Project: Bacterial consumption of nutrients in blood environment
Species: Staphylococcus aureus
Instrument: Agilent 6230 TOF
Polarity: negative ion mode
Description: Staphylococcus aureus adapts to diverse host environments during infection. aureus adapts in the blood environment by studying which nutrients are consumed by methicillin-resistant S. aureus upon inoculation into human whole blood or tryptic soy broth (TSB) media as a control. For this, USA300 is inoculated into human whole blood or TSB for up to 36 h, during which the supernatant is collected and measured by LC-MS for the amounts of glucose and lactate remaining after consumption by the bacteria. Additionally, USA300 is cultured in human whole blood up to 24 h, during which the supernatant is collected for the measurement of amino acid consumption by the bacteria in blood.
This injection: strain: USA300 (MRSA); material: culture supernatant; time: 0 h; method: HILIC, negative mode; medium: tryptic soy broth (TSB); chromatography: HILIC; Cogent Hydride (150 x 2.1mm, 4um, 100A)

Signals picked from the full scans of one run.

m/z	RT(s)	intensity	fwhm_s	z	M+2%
1025.805	342	7.4e3	37	-	-
1195.777	342	6.8e3	33	1	40
1161.780	342	6.7e3	33	1	-
216.933	344	2.4e4	19	-	-
394.120	344	1.0e4	25	-	-
889.827	344	8.5e3	34	1	-
326.132	345	1.6e4	25	-	-
646.855	345	1.4e4	62	-	-
116.926	345	9.2e3	92	-	-
651.872	345	8.5e3	31	1	-
258.144	346	2.2e4	23	1	-
218.933	346	1.7e4	26	-	-
133.922	346	1.0e4	30	-	-
617.877	346	7.1e3	39	-	-
462.109	346	7.0e3	17	-	-
510.880	347	1.2e4	66	-	-
461.151	350	9.2e3	16	-	-
552.984	350	7.3e3	12	-	-
145.060	352	4.2e4	13	1	-
281.035	352	2.5e4	13	-	-
349.026	352	1.4e4	10	-	-
417.011	352	8.0e3	15	-	-
484.998	352	7.2e3	15	-	-
688.959	352	6.7e3	13	-	-
756.947	352	6.7e3	15	-	-
213.048	353	4.4e4	13	1	-
620.972	353	7.3e3	14	-	-
248.040	354	6.8e3	25	-	-
355.076	354	6.5e3	12	-	-
578.868	355	1.5e4	67	-	-
270.144	355	8.5e3	15	-	-
355.072	355	8.3e3	14	-	-
761.401	355	8.1e3	18	-	-
120.039	355	6.3e3	25	-	-
219.097	356	3.1e4	12	-	-
287.086	356	1.1e4	14	-	-
1021.666	356	7.0e3	11	-	-
325.063	357	1.6e4	12	-	-
175.071	357	8.1e3	25	-	-
580.259	357	6.6e3	19	-	-
257.074	358	3.2e4	11	1	-
286.101	358	6.7e3	16	-	-
931.369	358	6.2e3	14	-	-
265.129	359	9.9e3	30	-	-
727.407	359	7.0e3	21	-	-
435.187	360	2.2e4	16	1	-
865.913	360	1.8e4	22	-	-
330.126	360	9.0e3	14	-	-
295.139	361	3.0e4	29	1	-
797.924	361	2.8e4	22	1	-
292.002	361	1.1e4	21	-	-
693.408	361	8.4e3	19	-	-
359.989	361	6.3e3	23	-	-
795.395	361	6.2e3	14	-	-
156.026	362	5.4e4	23	-	-
503.171	362	2.1e4	20	1	-
199.068	362	1.3e4	19	-	-
933.902	362	1.3e4	22	-	-
551.318	362	1.1e4	22	1	-
571.160	362	7.8e3	21	-	-
1069.881	362	7.4e3	23	-	-
224.014	363	3.6e4	23	-	-
1037.976	363	6.2e3	7	-	-
938.965	364	9.1e3	17	-	-
662.953	364	6.8e3	23	1	-
594.965	364	6.7e3	19	-	-
88.040	365	2.1e4	21	-	-
1001.892	365	9.2e3	24	-	-
226.067	366	9.9e3	91	-	-
1138.438	366	9.8e3	14	1	37
464.085	366	9.2e3	23	-	-
1006.954	366	7.7e3	16	-	-
457.987	367	4.7e4	20	1	-
661.949	367	4.3e4	20	-	-
593.962	367	4.1e4	20	-	-
525.974	367	4.0e4	20	1	-
327.077	367	2.9e4	14	-	-
396.098	367	2.4e4	21	1	-
395.065	367	2.1e4	15	-	-
667.015	367	1.4e4	16	-	-
297.068	367	1.0e4	19	-	-
729.936	368	3.4e4	22	1	8
368.192	368	2.7e4	18	1	-
802.989	368	1.6e4	15	-	-
170.943	368	1.5e4	81	-	-
654.577	368	1.1e4	19	-	-
719.906	368	9.3e3	19	-	-
251.100	368	7.5e3	21	-	-
549.167	368	7.3e3	17	-	-
365.054	368	6.9e3	17	-	-
328.111	369	3.4e4	22	1	-
735.002	369	1.6e4	16	-	-
176.008	369	1.6e4	16	-	-
531.039	369	1.5e4	14	-	-
870.978	369	1.2e4	17	-	-
261.120	369	1.1e4	13	-	-
651.917	369	1.0e4	19	-	-
447.959	369	7.1e3	20	-	-
243.996	369	6.5e3	19	-	-
72.009	370	3.3e4	20	-	-
463.053	370	1.7e4	16	-	-
599.028	370	1.3e4	16	-	-
401.164	370	1.0e4	15	1	-
515.946	370	8.4e3	19	-	-
384.187	370	8.2e3	20	-	-
345.119	370	8.0e3	33	-	-
164.056	370	6.3e3	22	-	-
298.112	371	3.9e4	17	1	-
392.214	371	1.6e4	15	1	-
203.028	371	1.3e4	15	-	-
120.048	371	1.2e4	13	-	-
379.971	371	7.8e3	15	-	-
313.098	371	7.6e3	18	-	-
855.889	371	6.3e3	15	-	-
74.025	372	1.2e4	23	-	-
583.932	372	9.2e3	21	-	-
214.038	372	8.9e3	13	-	-
787.895	372	7.4e3	19	-	-
311.984	372	6.7e3	14	-	-
581.525	373	1.7e4	93	1	-
134.045	373	1.0e4	27	-	-
187.964	373	9.8e3	25	-	-
179.055	374	1.4e4	75	-	-
220.072	374	1.4e4	25	-	-
442.893	374	1.2e4	97	-	-
104.953	374	1.1e4	93	-	-
928.837	374	6.8e3	20	-	-
625.334	375	9.1e3	27	-	-
313.089	375	8.0e3	7	-	-
699.476	375	7.0e3	197	1	-
245.074	376	4.7e4	13	1	-
720.984	376	7.0e3	11	-	-
180.056	376	6.5e3	40	-	-
312.106	377	8.7e3	17	-	-
788.975	377	7.5e3	9	-	-
652.996	377	6.6e3	13	-	-
380.097	377	6.4e3	11	-	-
1037.998	378	7.7e3	16	-	-
218.942	378	6.6e3	5	-	-
572.194	379	1.8e4	10	1	-
230.112	379	1.2e4	14	-	-
640.183	379	1.2e4	9	1	-
550.213	379	9.9e3	11	-	-
258.144	379	9.3e3	11	-	-
381.080	379	7.5e3	4	-	-
919.884	380	8.4e3	21	-	-
987.874	380	7.5e3	16	-	-
715.920	381	2.5e4	21	1	-
783.908	381	1.9e4	21	1	-
851.896	381	1.3e4	20	1	-
213.047	381	1.3e4	7	-	-
705.894	381	7.5e3	26	-	-
647.933	382	3.1e4	21	1	8
978.929	382	6.7e3	14	-	-
511.958	383	3.3e4	21	1	-
84.009	383	1.5e4	76	-	-
174.026	383	6.6e3	18	-	-
579.946	385	3.3e4	21	1	-
698.019	385	6.4e3	14	-	-
307.996	386	5.1e4	20	-	-
375.984	386	4.3e4	19	-	-
443.971	386	3.6e4	20	-	-
706.970	386	1.8e4	17	1	-
638.983	386	1.7e4	16	-	-
570.995	386	1.6e4	16	1	-
503.008	386	1.5e4	16	-	-
435.021	386	1.4e4	13	1	-
367.034	386	1.2e4	15	1	-
161.993	386	1.2e4	19	-	-
842.945	386	1.2e4	17	-	-
910.933	386	9.0e3	17	-	-
637.905	386	8.6e3	23	-	-
766.004	386	6.9e3	12	-	-
299.047	387	1.2e4	11	-	-
354.176	387	9.8e3	30	1	-
569.917	387	7.8e3	22	-	-
501.930	387	7.0e3	21	-	-
773.881	387	6.7e3	23	-	-
833.991	387	6.4e3	16	-	-
774.957	388	1.6e4	16	-	-
57.976	388	1.3e4	83	-	-
378.196	388	8.5e3	18	-	-
284.099	389	1.8e4	19	1	-
189.012	389	1.1e4	20	-	-
365.955	389	7.5e3	19	-	-
1037.983	390	7.9e3	6	-	-
433.943	390	6.8e3	22	-	-
381.086	391	8.3e3	12	-	-
201.050	395	8.8e3	19	-	-
663.908	395	6.9e3	24	-	-
204.969	396	8.5e3	131	-	-
244.128	398	7.6e3	39	-	-
141.922	398	7.1e3	136	-	-
341.058	398	6.6e3	30	-	-
1065.926	400	1.4e4	61	-	-
740.491	400	1.2e4	18	1	-
752.527	400	6.4e3	11	-	-
915.594	401	2.8e4	17	1	22
142.011	401	2.0e4	17	-	-
209.998	401	1.8e4	17	-	-
595.920	401	6.6e3	20	-	-
61.988	402	2.2e4	71	-	-
740.846	402	1.1e4	28	-	-
205.081	403	4.3e4	34	1	-
273.069	403	1.1e4	32	-	-
154.974	403	9.9e3	85	-	-
345.120	403	6.8e3	35	-	-
413.112	403	6.5e3	14	-	-
86.986	404	1.4e4	75	-	-
364.128	404	1.1e4	39	1	-
137.968	404	7.5e3	57	-	-
278.123	404	6.7e3	24	-	-
458.867	404	6.3e3	25	-	-
604.870	405	1.8e4	27	1	18
154.035	405	6.9e3	65	-	-
129.975	406	1.7e4	69	-	-
672.858	406	1.5e4	29	-	-
503.166	406	7.1e3	18	-	-
102.956	407	2.9e4	95	-	-
573.317	407	8.9e3	51	-	-
215.032	407	7.8e3	34	-	-
594.842	407	7.2e3	27	-	-
549.166	408	1.1e4	14	-	-
197.962	408	7.6e3	62	-	-
617.153	408	6.5e3	16	1	-
649.512	409	3.1e4	58	-	-
248.039	409	9.2e3	64	-	-
808.836	409	6.7e3	31	-	-
506.334	409	6.4e3	202	-	-
526.855	410	6.3e3	28	-	-
536.883	411	2.1e4	31	-	-
563.183	411	8.7e3	17	1	-
111.867	411	6.8e3	11	-	-
293.048	412	3.5e4	56	-	-
154.977	412	1.0e4	39	-	-
115.919	413	1.6e4	58	-	-
400.908	414	2.4e4	29	-	-
468.895	414	1.9e4	29	-	-
136.981	414	1.6e4	74	-	-
688.832	414	1.1e4	23	-	-
142.927	414	1.0e4	51	-	-
673.269	414	7.2e3	15	1	-
196.025	414	6.7e3	24	-	-
359.157	414	6.3e3	34	-	-
237.983	415	4.2e4	54	-	-
260.123	415	2.3e4	13	-	-
265.128	415	6.6e3	25	-	-
363.127	416	4.6e4	33	-	-
379.123	416	2.9e4	18	1	-
441.054	416	6.8e3	30	-	-
145.923	417	2.1e4	52	-	-
136.862	417	1.6e4	26	-	-
650.516	417	1.3e4	59	-	-
132.866	418	4.3e4	22	-	-
373.065	418	1.9e4	27	1	-
146.923	418	7.4e3	52	-	-
1037.999	418	7.3e3	62	-	-
251.101	418	6.5e3	9	-	-
243.058	419	5.2e4	14	1	-
134.865	419	4.5e4	22	-	-
381.085	419	4.3e4	11	1	-
301.149	419	3.1e4	13	1	-
311.046	419	2.6e4	14	-	-
313.097	419	2.0e4	11	-	-
305.077	420	3.7e4	34	1	-
279.070	420	3.6e4	15	-	-
345.176	420	2.3e4	12	1	-
267.091	420	8.9e3	12	-	-
280.097	420	8.5e3	21	-	-
165.075	420	7.9e3	16	-	-
413.164	420	7.8e3	13	-	-
652.369	420	7.5e3	15	1	-
251.099	420	7.4e3	43	-	-
312.127	420	7.2e3	10	-	-
304.034	420	6.9e3	19	-	-
443.170	420	6.2e3	10	-	-
211.082	421	2.5e4	13	-	-
688.327	421	1.4e4	10	1	18
620.844	421	1.3e4	21	-	-
756.314	421	7.1e3	11	2	-
405.139	422	2.1e4	7	-	-
666.345	422	1.5e4	15	1	-
617.276	422	9.1e3	17	1	-
420.149	423	3.7e4	8	1	-
337.151	423	2.9e4	8	1	-
511.256	423	2.6e4	7	1	-
332.920	423	2.3e4	27	-	-
650.386	423	2.2e4	6	1	-
306.155	423	2.1e4	7	-	-
484.870	423	1.5e4	19	-	-
552.857	423	1.3e4	24	-	-
449.236	423	1.2e4	9	-	-
718.372	423	9.1e3	7	1	-
636.819	423	8.7e3	10	-	-
704.807	423	8.0e3	16	-	-
352.161	424	4.3e4	7	1	-
416.882	424	1.7e4	13	-	-
349.111	424	1.7e4	8	-	-
568.830	424	1.2e4	6	-	-
442.226	424	1.1e4	8	-	-
652.792	424	1.0e4	6	-	-
720.779	424	7.0e3	6	-	-
348.894	425	2.2e4	16	-	-
218.935	425	1.7e4	26	-	-
281.123	425	1.4e4	7	-	-
500.844	425	1.3e4	7	-	-
584.805	425	1.1e4	13	-	-
148.050	425	8.1e3	5	-	-
426.234	425	7.0e3	9	-	-
736.753	425	6.9e3	10	-	-
432.856	426	1.8e4	16	-	-
516.817	426	1.6e4	16	-	-
668.766	426	9.0e3	11	-	-
752.728	426	8.1e3	15	-	-
235.118	426	6.4e3	10	-	-
600.778	427	1.3e4	15	-	-
768.702	427	1.0e4	18	-	-
836.690	427	7.8e3	14	-	-
282.906	427	6.7e3	95	-	-
212.919	428	5.5e4	26	-	-
448.830	428	2.2e4	92	-	-
532.791	428	1.7e4	88	-	-
450.829	428	7.8e3	89	-	-
852.663	428	7.4e3	19	1	83
280.907	429	3.6e4	97	-	-
364.868	429	2.9e4	94	-	-
700.714	429	1.0e4	17	-	-
784.676	429	1.0e4	10	-	-
534.790	429	7.6e3	15	-	-
618.751	429	7.0e3	16	-	-
488.975	429	6.8e3	93	-	-
323.050	429	6.6e3	75	-	-
770.701	429	6.6e3	10	-	-
1021.623	431	7.9e3	14	-	-
686.740	431	6.6e3	11	-	-
321.052	432	4.3e4	80	-	-
405.013	432	1.3e4	81	-	-
366.867	432	7.9e3	89	-	-
182.043	434	1.6e4	8	-	-
266.003	434	9.0e3	16	-	-
114.053	435	1.4e4	14	-	-
198.016	436	9.7e3	12	-	-
250.027	436	6.8e3	18	-	-
466.890	438	9.9e3	17	-	-
702.796	438	6.9e3	22	-	-
686.823	438	6.2e3	23	-	-
450.915	439	1.2e4	18	-	-
534.877	439	1.1e4	19	-	-
282.993	440	2.0e4	17	-	-
298.967	440	1.8e4	17	-	-
382.929	440	1.4e4	17	-	-
301.054	440	1.0e4	11	-	-
285.078	440	8.0e3	11	-	-
550.851	440	7.2e3	17	-	-
366.954	441	1.2e4	19	-	-
201.086	441	9.7e3	31	-	-
618.836	441	8.7e3	19	-	-
267.018	441	8.4e3	19	-	-
602.863	441	6.6e3	17	-	-
518.903	442	6.6e3	22	-	-
182.052	446	7.3e3	11	-	-
665.214	451	4.1e4	10	1	8
947.128	451	1.3e4	11	1	-
1031.090	451	9.9e3	12	1	-
785.152	451	6.9e3	14	1	75
879.141	452	2.8e4	11	1	25
779.206	452	1.8e4	11	1	14
863.167	452	1.7e4	11	1	22
963.102	452	1.5e4	11	1	36
701.192	452	1.1e4	11	1	47
1047.064	452	8.2e3	12	1	-
345.176	457	2.3e4	25	-	-
473.001	462	7.4e3	101	-	-
154.979	462	6.8e3	7	-	-
207.051	462	6.8e3	14	-	-
652.368	463	1.3e4	17	1	-
90.126	463	6.3e3	13	-	-
684.739	464	1.2e4	56	-	-
316.150	464	7.4e3	13	-	-
322.052	465	7.9e3	28	-	-
232.092	467	9.1e3	30	-	-
301.001	467	7.6e3	59	-	-
420.152	467	7.4e3	33	-	-
791.333	470	6.5e3	30	-	-
214.918	471	9.0e3	72	-	-
1022.589	471	6.5e3	10	-	-
616.752	472	1.3e4	88	-	-
192.076	473	1.3e4	50	-	-
248.040	473	7.0e3	20	-	-
380.842	475	2.4e4	67	-	-
718.372	476	7.7e3	26	1	-
1022.567	476	6.3e3	12	-	-
734.348	478	2.3e4	20	1	18
548.765	478	1.1e4	61	-	-
306.073	478	8.5e3	81	-	-
650.387	479	5.3e4	20	1	20
466.803	479	7.2e3	61	-	-
818.310	479	6.5e3	23	-	-
811.420	481	8.5e3	14	1	-
90.125	481	7.2e3	10	-	-
